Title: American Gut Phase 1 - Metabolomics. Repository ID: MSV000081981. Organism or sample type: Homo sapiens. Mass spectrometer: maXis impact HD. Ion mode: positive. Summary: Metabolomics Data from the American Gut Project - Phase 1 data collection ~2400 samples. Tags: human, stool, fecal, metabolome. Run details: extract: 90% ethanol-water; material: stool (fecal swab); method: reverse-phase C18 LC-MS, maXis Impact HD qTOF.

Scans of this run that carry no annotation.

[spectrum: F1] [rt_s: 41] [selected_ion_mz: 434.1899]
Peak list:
434.190 = 100
416.211 = 12
411.911 = 8
393.163 = 7
375.990 = 7
374.176 = 8
326.940 = 12
319.994 = 12
317.965 = 10
311.168 = 9
301.965 = 11
276.155 = 7
262.955 = 10
259.895 = 7
250.107 = 11
216.082 = 10
213.960 = 9
201.070 = 7
170.097 = 10
166.091 = 8
133.102 = 9
120.077 = 10
//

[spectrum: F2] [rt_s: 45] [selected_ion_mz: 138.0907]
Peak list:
138.089 = 100
126.974 = 8
117.037 = 10
113.983 = 7
99.945 = 10
78.015 = 14
76.015 = 10
//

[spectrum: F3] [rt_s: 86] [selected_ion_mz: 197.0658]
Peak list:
197.066 = 100
192.979 = 8
182.040 = 7
174.971 = 8
164.028 = 9
161.133 = 5
141.045 = 14
140.040 = 13
137.059 = 7
//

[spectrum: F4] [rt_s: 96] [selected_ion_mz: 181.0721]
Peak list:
181.074 = 100
165.052 = 9
159.968 = 6
157.970 = 6
141.961 = 19
140.948 = 5
139.982 = 6
139.959 = 18
137.965 = 6
131.976 = 5
125.962 = 8
125.051 = 9
124.052 = 17
116.068 = 5
97.963 = 16
96.051 = 11
93.068 = 8
91.056 = 9
84.952 = 14
//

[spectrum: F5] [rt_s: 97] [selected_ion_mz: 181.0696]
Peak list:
181.069 = 100
177.007 = 6
159.975 = 11
157.976 = 16
141.958 = 15
140.960 = 11
139.962 = 8
137.055 = 15
133.008 = 16
131.971 = 10
124.049 = 33
111.963 = 9
97.961 = 8
94.027 = 10
84.957 = 5
84.081 = 8
//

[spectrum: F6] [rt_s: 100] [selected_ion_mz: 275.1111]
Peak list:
275.110 = 100
266.013 = 4
256.984 = 4
250.908 = 4
232.006 = 5
217.109 = 4
216.946 = 5
215.005 = 3
210.106 = 3
205.120 = 5
197.193 = 4
194.860 = 4
187.126 = 5
182.122 = 3
170.002 = 4
157.097 = 11
147.117 = 3
116.086 = 4
115.954 = 6
112.993 = 4
//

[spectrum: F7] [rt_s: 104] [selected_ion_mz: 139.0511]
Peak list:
139.051 = 100
135.047 = 6
126.956 = 4
126.042 = 17
117.040 = 6
116.928 = 6
95.968 = 5
80.941 = 4
//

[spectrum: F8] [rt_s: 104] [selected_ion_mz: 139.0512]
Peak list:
139.051 = 100
126.961 = 3
126.943 = 4
126.046 = 12
125.966 = 3
120.950 = 3
113.033 = 5
104.032 = 10
100.990 = 3
96.045 = 4
91.020 = 4
84.933 = 4
80.944 = 3
//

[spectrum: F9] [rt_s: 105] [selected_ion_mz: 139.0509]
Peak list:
139.051 = 100
131.002 = 5
126.975 = 5
126.955 = 3
126.043 = 16
122.058 = 3
117.037 = 4
100.989 = 4
95.969 = 5
95.026 = 12
//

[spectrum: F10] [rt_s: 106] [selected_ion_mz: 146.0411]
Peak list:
146.040 = 100
136.932 = 7
133.034 = 7
126.043 = 30
125.015 = 7
119.011 = 7
117.072 = 11
116.964 = 6
115.055 = 9
113.037 = 8
105.014 = 4
103.036 = 6
102.979 = 4
94.880 = 9
90.948 = 5
88.020 = 6
74.947 = 6
//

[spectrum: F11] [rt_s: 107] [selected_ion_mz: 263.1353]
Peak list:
263.135 = 30
261.130 = 100
//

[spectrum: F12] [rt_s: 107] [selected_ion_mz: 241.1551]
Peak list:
239.150 = 9
215.915 = 9
209.028 = 8
204.052 = 13
196.125 = 26
195.118 = 10
183.950 = 8
183.011 = 19
178.117 = 34
177.110 = 16
176.980 = 10
174.022 = 14
162.936 = 11
153.100 = 8
135.093 = 20
134.086 = 68
133.083 = 49
121.070 = 11
118.915 = 10
98.097 = 9
90.061 = 54
89.058 = 100
//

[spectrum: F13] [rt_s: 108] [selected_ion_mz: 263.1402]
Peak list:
263.138 = 38
261.133 = 100
//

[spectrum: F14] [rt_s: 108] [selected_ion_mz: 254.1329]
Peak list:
239.148 = 100
239.116 = 7
235.117 = 21
208.129 = 9
207.122 = 44
151.094 = 8
147.065 = 19
133.085 = 61
131.068 = 20
121.084 = 27
103.038 = 53
89.058 = 61
87.042 = 13
//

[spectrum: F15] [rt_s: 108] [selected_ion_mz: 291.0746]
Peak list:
291.077 = 72
289.130 = 6
289.090 = 100
289.059 = 7
274.147 = 11
265.095 = 19
250.998 = 7
246.040 = 9
232.087 = 8
227.199 = 14
222.023 = 6
221.065 = 27
219.995 = 6
213.898 = 7
210.828 = 8
195.055 = 8
180.867 = 6
177.045 = 11
173.999 = 7
159.035 = 8
133.059 = 8
133.018 = 10
//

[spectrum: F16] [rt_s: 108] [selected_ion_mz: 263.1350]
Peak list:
263.135 = 28
261.132 = 100
//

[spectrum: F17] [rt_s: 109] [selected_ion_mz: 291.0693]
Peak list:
289.089 = 100
271.076 = 6
270.107 = 5
265.086 = 5
260.920 = 6
249.040 = 5
234.997 = 6
232.088 = 4
231.087 = 6
215.023 = 6
204.005 = 5
177.047 = 5
133.017 = 10
124.966 = 4
119.043 = 6
88.952 = 5
//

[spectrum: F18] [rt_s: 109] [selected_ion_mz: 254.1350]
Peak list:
241.980 = 6
239.149 = 96
236.111 = 4
235.119 = 6
208.131 = 10
207.123 = 61
177.111 = 14
157.024 = 4
151.098 = 15
147.066 = 18
134.090 = 6
133.085 = 71
131.067 = 7
121.084 = 27
104.041 = 7
103.077 = 15
103.037 = 71
89.058 = 100
87.042 = 8
//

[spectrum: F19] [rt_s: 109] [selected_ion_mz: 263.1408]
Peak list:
261.130 = 100
//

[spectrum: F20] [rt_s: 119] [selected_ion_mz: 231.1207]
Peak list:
231.118 = 100
226.980 = 10
218.158 = 8
188.070 = 9
185.925 = 6
176.093 = 5
173.066 = 7
165.020 = 6
137.082 = 8
130.087 = 6
//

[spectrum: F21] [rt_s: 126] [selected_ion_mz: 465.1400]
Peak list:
465.139 = 100
463.239 = 6
463.082 = 6
462.168 = 7
449.175 = 5
444.220 = 6
417.002 = 7
406.193 = 8
395.019 = 7
370.188 = 5
360.274 = 6
342.893 = 6
316.998 = 7
305.151 = 8
293.073 = 6
247.969 = 6
240.063 = 6
202.049 = 6
187.105 = 6
183.104 = 7
126.006 = 6
89.060 = 6
//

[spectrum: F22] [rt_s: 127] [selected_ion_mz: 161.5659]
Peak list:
148.060 = 23
145.017 = 35
144.050 = 8
143.092 = 10
143.002 = 5
139.051 = 100
135.047 = 13
126.956 = 9
126.045 = 65
119.001 = 7
117.039 = 8
113.036 = 10
100.988 = 17
98.974 = 7
95.047 = 9
//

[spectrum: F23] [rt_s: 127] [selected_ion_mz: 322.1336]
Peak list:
322.134 = 18
320.140 = 100
319.135 = 4
262.137 = 10
//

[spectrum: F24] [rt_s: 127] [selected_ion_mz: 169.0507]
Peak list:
169.050 = 100
163.025 = 7
160.989 = 4
153.068 = 6
150.965 = 4
148.057 = 6
146.030 = 9
142.954 = 9
139.049 = 11
138.034 = 8
132.041 = 7
126.040 = 7
119.020 = 11
116.963 = 12
86.955 = 9
84.960 = 7
//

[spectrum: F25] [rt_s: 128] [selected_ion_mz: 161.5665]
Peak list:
148.057 = 19
145.014 = 12
141.023 = 4
139.052 = 100
138.046 = 9
135.048 = 8
126.043 = 31
120.976 = 4
120.003 = 5
118.999 = 4
117.037 = 18
113.035 = 7
108.998 = 5
104.029 = 13
100.990 = 13
86.020 = 5
82.014 = 5
75.104 = 4
//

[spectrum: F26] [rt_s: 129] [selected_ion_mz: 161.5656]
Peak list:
150.941 = 4
148.061 = 22
145.017 = 17
143.000 = 5
139.051 = 100
126.044 = 28
117.037 = 12
117.021 = 5
113.035 = 5
100.989 = 11
//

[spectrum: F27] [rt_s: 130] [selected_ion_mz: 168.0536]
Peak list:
168.054 = 100
155.042 = 5
150.048 = 3
148.057 = 7
146.037 = 5
146.010 = 4
143.002 = 4
139.053 = 24
127.003 = 4
126.046 = 22
125.985 = 8
125.061 = 3
117.038 = 5
109.065 = 6
104.030 = 10
100.987 = 4
84.959 = 9
84.940 = 3
//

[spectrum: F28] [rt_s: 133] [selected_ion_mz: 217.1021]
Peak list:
217.102 = 100
215.142 = 5
176.058 = 5
150.096 = 8
137.094 = 9
133.929 = 11
129.971 = 4
129.948 = 6
115.006 = 6
79.051 = 11
//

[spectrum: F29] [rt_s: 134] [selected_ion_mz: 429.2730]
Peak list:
427.675 = 8
416.056 = 13
413.230 = 8
324.224 = 7
311.156 = 7
310.948 = 9
266.152 = 8
254.864 = 10
242.150 = 7
242.126 = 10
240.982 = 7
238.040 = 10
234.075 = 15
229.149 = 9
218.949 = 13
204.108 = 24
203.103 = 100
199.169 = 10
195.141 = 12
148.989 = 7
146.998 = 7
89.059 = 7
//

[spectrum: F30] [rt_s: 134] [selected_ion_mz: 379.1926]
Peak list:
379.196 = 100
377.199 = 13
377.142 = 23
376.434 = 6
375.039 = 6
371.692 = 8
362.054 = 7
333.168 = 6
322.047 = 7
321.176 = 6
320.988 = 9
319.140 = 14
317.123 = 8
292.907 = 6
261.130 = 7
245.129 = 6
244.917 = 9
191.104 = 6
178.089 = 5
145.082 = 7
129.066 = 6
98.995 = 9
//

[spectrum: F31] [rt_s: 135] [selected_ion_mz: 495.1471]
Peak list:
495.150 = 100
493.225 = 24
493.166 = 13
465.464 = 9
459.810 = 10
453.207 = 13
435.038 = 13
426.981 = 9
422.080 = 11
394.812 = 9
383.871 = 10
360.931 = 12
342.146 = 11
331.790 = 8
327.139 = 9
267.124 = 11
255.092 = 10
233.879 = 11
232.130 = 10
198.917 = 7
182.992 = 7
81.027 = 8
//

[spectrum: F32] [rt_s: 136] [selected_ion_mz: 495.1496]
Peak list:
495.150 = 100
493.241 = 13
493.166 = 6
473.905 = 5
447.681 = 4
447.096 = 4
443.523 = 4
388.052 = 4
378.116 = 4
375.200 = 5
362.223 = 4
350.229 = 4
347.041 = 5
318.073 = 4
313.098 = 5
289.113 = 4
246.067 = 4
243.119 = 4
217.137 = 4
183.074 = 5
142.941 = 5
109.098 = 5
//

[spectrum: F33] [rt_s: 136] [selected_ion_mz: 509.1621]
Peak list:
509.163 = 100
507.150 = 8
506.098 = 4
432.806 = 4
421.128 = 5
389.217 = 4
386.992 = 3
383.130 = 3
350.180 = 4
349.188 = 7
348.885 = 4
293.102 = 4
289.951 = 3
281.136 = 4
270.046 = 4
239.151 = 3
239.090 = 4
216.148 = 4
171.016 = 4
133.083 = 4
129.050 = 3
111.043 = 4
//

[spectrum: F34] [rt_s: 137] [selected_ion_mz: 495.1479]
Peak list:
495.151 = 100
493.225 = 17
493.182 = 8
493.109 = 7
446.185 = 5
390.160 = 4
375.199 = 7
354.132 = 6
344.182 = 5
333.964 = 5
332.039 = 6
327.135 = 6
314.040 = 6
295.177 = 5
279.097 = 4
256.971 = 5
255.151 = 6
240.098 = 5
238.161 = 5
158.057 = 4
136.976 = 5
99.984 = 4
//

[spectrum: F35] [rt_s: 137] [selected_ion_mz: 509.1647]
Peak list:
509.165 = 100
506.211 = 5
499.392 = 6
481.196 = 6
465.743 = 5
434.998 = 5
433.064 = 6
432.716 = 5
429.168 = 7
419.094 = 6
399.130 = 5
388.162 = 6
354.102 = 6
327.089 = 6
315.072 = 5
287.166 = 6
259.117 = 6
239.088 = 5
229.088 = 8
183.070 = 5
151.032 = 7
129.104 = 5
//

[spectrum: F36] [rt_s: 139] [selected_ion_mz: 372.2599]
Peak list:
372.258 = 100
370.147 = 6
365.115 = 8
360.012 = 9
351.152 = 19
350.133 = 6
349.908 = 5
339.004 = 7
338.003 = 5
337.069 = 6
328.207 = 19
328.124 = 6
327.200 = 66
243.936 = 6
239.150 = 15
215.218 = 5
183.077 = 11
182.907 = 5
161.063 = 7
133.084 = 25
121.110 = 5
89.061 = 17
//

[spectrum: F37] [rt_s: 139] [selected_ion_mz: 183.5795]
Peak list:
163.029 = 13
162.068 = 5
161.065 = 100
159.967 = 7
152.064 = 7
148.056 = 17
145.017 = 20
141.958 = 6
139.051 = 44
126.045 = 12
119.002 = 4
100.990 = 6
//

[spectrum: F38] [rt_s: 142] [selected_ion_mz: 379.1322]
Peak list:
379.132 = 86
377.142 = 100
320.143 = 4
319.135 = 26
277.095 = 10
233.070 = 9
//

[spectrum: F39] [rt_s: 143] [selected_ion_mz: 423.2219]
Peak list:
423.220 = 100
421.238 = 18
420.203 = 13
407.186 = 10
405.176 = 12
402.825 = 7
390.152 = 7
382.135 = 8
373.883 = 9
370.843 = 11
359.123 = 10
357.201 = 8
353.162 = 7
347.168 = 8
332.107 = 11
304.186 = 7
304.006 = 10
243.148 = 8
203.138 = 10
175.073 = 10
130.087 = 9
97.971 = 12
//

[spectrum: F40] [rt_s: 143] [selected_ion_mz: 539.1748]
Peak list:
539.175 = 100
537.262 = 4
537.191 = 7
536.239 = 4
456.160 = 6
444.132 = 4
439.240 = 10
438.192 = 4
421.237 = 5
419.228 = 10
413.764 = 6
341.186 = 7
315.172 = 5
315.106 = 5
304.879 = 5
279.134 = 7
261.013 = 5
249.158 = 5
235.114 = 4
217.917 = 8
191.096 = 5
166.076 = 4
//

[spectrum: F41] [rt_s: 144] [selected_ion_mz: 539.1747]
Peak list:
539.175 = 100
519.804 = 6
492.930 = 4
492.053 = 5
473.186 = 5
461.952 = 4
460.013 = 4
454.201 = 4
433.131 = 4
421.223 = 4
419.225 = 23
383.217 = 4
354.075 = 4
353.169 = 5
337.058 = 4
244.126 = 4
207.107 = 4
187.149 = 6
185.008 = 5
145.098 = 4
93.066 = 4
79.050 = 5
//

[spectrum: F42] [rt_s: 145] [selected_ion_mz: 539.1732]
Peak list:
539.176 = 100
537.281 = 3
537.234 = 4
537.149 = 3
515.031 = 3
497.019 = 3
484.044 = 3
474.569 = 3
420.209 = 3
419.965 = 4
419.224 = 13
340.795 = 4
306.163 = 3
302.107 = 2
299.222 = 3
296.088 = 3
276.906 = 3
243.092 = 4
223.016 = 2
181.095 = 3
172.996 = 3
117.055 = 3
//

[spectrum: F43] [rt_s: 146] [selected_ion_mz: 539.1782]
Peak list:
539.179 = 100
537.210 = 13
501.046 = 7
498.494 = 6
449.024 = 7
442.230 = 7
439.173 = 8
437.241 = 6
417.024 = 6
389.031 = 8
377.149 = 20
371.077 = 6
358.055 = 10
341.244 = 9
341.026 = 10
243.093 = 7
242.991 = 8
238.098 = 8
234.926 = 8
209.909 = 8
203.020 = 7
189.126 = 7
//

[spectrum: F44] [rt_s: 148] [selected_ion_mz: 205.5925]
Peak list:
189.045 = 46
184.079 = 10
183.079 = 99
163.026 = 22
161.065 = 100
152.060 = 6
148.055 = 6
145.015 = 24
139.051 = 56
135.056 = 5
126.045 = 9
100.989 = 6
//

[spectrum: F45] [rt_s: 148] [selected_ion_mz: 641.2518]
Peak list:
372.231 = 19
371.227 = 100
271.032 = 12
177.112 = 9
156.011 = 10
133.085 = 22
89.058 = 16
//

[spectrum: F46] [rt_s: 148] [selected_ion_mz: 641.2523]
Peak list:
372.231 = 17
371.228 = 100
271.032 = 9
177.112 = 9
156.011 = 10
133.085 = 18
89.058 = 13
//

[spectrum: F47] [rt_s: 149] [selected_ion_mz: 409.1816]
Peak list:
409.184 = 59
407.190 = 100
349.182 = 9
//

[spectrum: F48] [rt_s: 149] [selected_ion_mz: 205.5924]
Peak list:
189.045 = 29
184.081 = 6
183.078 = 100
178.995 = 5
163.027 = 30
162.065 = 9
161.064 = 80
148.057 = 12
145.016 = 25
139.051 = 26
126.043 = 9
117.039 = 8
100.993 = 5
89.059 = 5
//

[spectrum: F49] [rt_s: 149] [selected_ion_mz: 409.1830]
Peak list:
409.187 = 9
407.189 = 100
349.183 = 12
//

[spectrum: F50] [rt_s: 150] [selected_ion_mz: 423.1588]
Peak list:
423.161 = 100
421.168 = 66
363.163 = 11
335.137 = 3
233.074 = 4
//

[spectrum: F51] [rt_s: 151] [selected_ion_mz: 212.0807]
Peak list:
212.081 = 100
205.013 = 4
202.056 = 6
195.142 = 3
195.056 = 3
190.066 = 3
183.150 = 3
183.081 = 23
168.058 = 3
161.063 = 16
156.001 = 4
155.109 = 3
151.100 = 3
151.023 = 4
149.098 = 3
148.057 = 3
146.043 = 3
145.015 = 3
139.051 = 23
134.100 = 3
126.045 = 5
122.101 = 3
//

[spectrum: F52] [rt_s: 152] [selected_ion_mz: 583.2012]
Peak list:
583.201 = 100
581.316 = 4
579.712 = 6
567.267 = 5
552.525 = 7
508.919 = 4
486.023 = 5
481.263 = 4
468.196 = 5
463.263 = 16
443.157 = 6
420.149 = 4
416.986 = 6
390.973 = 4
359.065 = 5
344.053 = 4
325.067 = 4
306.134 = 3
271.082 = 6
167.106 = 5
156.067 = 4
114.062 = 4
//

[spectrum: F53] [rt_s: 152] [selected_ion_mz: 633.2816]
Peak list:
633.284 = 100
631.129 = 16
629.335 = 11
623.137 = 11
597.108 = 13
588.218 = 9
522.084 = 9
482.272 = 12
478.479 = 10
463.228 = 9
436.081 = 9
431.132 = 10
393.205 = 11
371.157 = 13
349.184 = 11
255.178 = 11
201.084 = 12
173.085 = 10
155.025 = 10
115.077 = 9
98.028 = 9
89.058 = 9
//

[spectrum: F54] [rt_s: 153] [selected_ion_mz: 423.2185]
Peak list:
423.218 = 100
421.169 = 56
413.349 = 3
364.156 = 2
363.161 = 9
358.204 = 4
336.128 = 3
331.038 = 3
305.156 = 4
297.168 = 3
293.094 = 3
227.210 = 3
222.122 = 3
212.917 = 2
150.088 = 3
115.051 = 3
88.047 = 3
81.033 = 3
//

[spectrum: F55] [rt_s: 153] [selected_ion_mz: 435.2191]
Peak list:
435.219 = 100
433.187 = 14
415.245 = 9
397.237 = 11
390.101 = 11
371.182 = 8
370.195 = 7
366.007 = 11
356.005 = 8
351.045 = 9
349.183 = 9
349.110 = 8
346.069 = 8
331.125 = 10
305.162 = 7
282.177 = 8
263.125 = 8
211.128 = 8
178.167 = 7
172.058 = 12
156.984 = 8
143.007 = 9
//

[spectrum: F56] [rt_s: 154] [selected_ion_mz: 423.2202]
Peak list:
423.220 = 100
421.235 = 4
421.164 = 29
404.212 = 4
399.042 = 3
387.966 = 3
383.162 = 4
372.128 = 3
365.202 = 3
363.161 = 5
361.123 = 4
313.196 = 3
310.046 = 4
292.104 = 4
290.157 = 3
265.105 = 3
251.285 = 4
235.107 = 4
232.043 = 3
197.146 = 3
189.101 = 4
142.050 = 3
//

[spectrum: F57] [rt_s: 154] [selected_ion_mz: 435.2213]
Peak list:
435.220 = 100
432.276 = 20
432.229 = 8
416.265 = 39
415.257 = 21
411.490 = 10
389.869 = 8
375.155 = 9
349.190 = 13
265.168 = 11
247.079 = 9
237.138 = 10
211.095 = 9
205.165 = 9
205.080 = 8
183.062 = 11
183.033 = 8
177.110 = 9
134.089 = 12
133.090 = 14
89.059 = 18
87.045 = 9
//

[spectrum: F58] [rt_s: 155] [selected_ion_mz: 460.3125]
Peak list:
460.312 = 100
457.269 = 5
440.236 = 3
439.208 = 7
416.253 = 7
415.254 = 39
415.188 = 4
397.248 = 3
371.228 = 2
362.143 = 2
309.196 = 5
307.136 = 4
230.126 = 2
221.142 = 4
211.039 = 3
210.072 = 3
201.128 = 3
195.041 = 3
177.112 = 7
155.995 = 3
133.083 = 9
89.058 = 8
//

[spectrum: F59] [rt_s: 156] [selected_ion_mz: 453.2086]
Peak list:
453.209 = 100
451.215 = 16
409.180 = 1
393.213 = 2
352.193 = 1
339.154 = 1
256.078 = 1
194.130 = 1
//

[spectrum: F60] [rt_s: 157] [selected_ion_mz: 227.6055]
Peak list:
226.101 = 4
226.072 = 4
210.775 = 5
207.053 = 30
205.091 = 100
196.082 = 6
190.046 = 5
189.043 = 34
183.078 = 53
181.040 = 10
174.070 = 6
163.029 = 13
161.065 = 52
160.057 = 4
148.057 = 6
145.016 = 32
139.051 = 28
126.043 = 5
100.988 = 5
//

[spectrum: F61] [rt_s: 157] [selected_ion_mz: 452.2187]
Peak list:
452.219 = 100
394.215 = 9
393.210 = 52
//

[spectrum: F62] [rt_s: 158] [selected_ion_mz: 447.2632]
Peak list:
447.260 = 12
431.236 = 5
430.237 = 22
429.233 = 100
411.221 = 5
393.211 = 25
383.230 = 5
235.117 = 9
221.135 = 5
191.091 = 9
177.111 = 13
175.094 = 5
147.064 = 8
133.086 = 36
131.068 = 4
103.038 = 46
89.058 = 29
87.042 = 9
//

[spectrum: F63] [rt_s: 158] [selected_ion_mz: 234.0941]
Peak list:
234.095 = 100
212.080 = 5
207.052 = 6
206.084 = 6
205.091 = 18
204.081 = 5
196.084 = 5
191.047 = 4
189.040 = 5
186.972 = 4
184.073 = 5
183.080 = 23
178.999 = 8
177.041 = 5
174.069 = 11
162.071 = 6
161.064 = 10
152.055 = 4
146.037 = 5
145.016 = 4
139.038 = 12
101.060 = 5
//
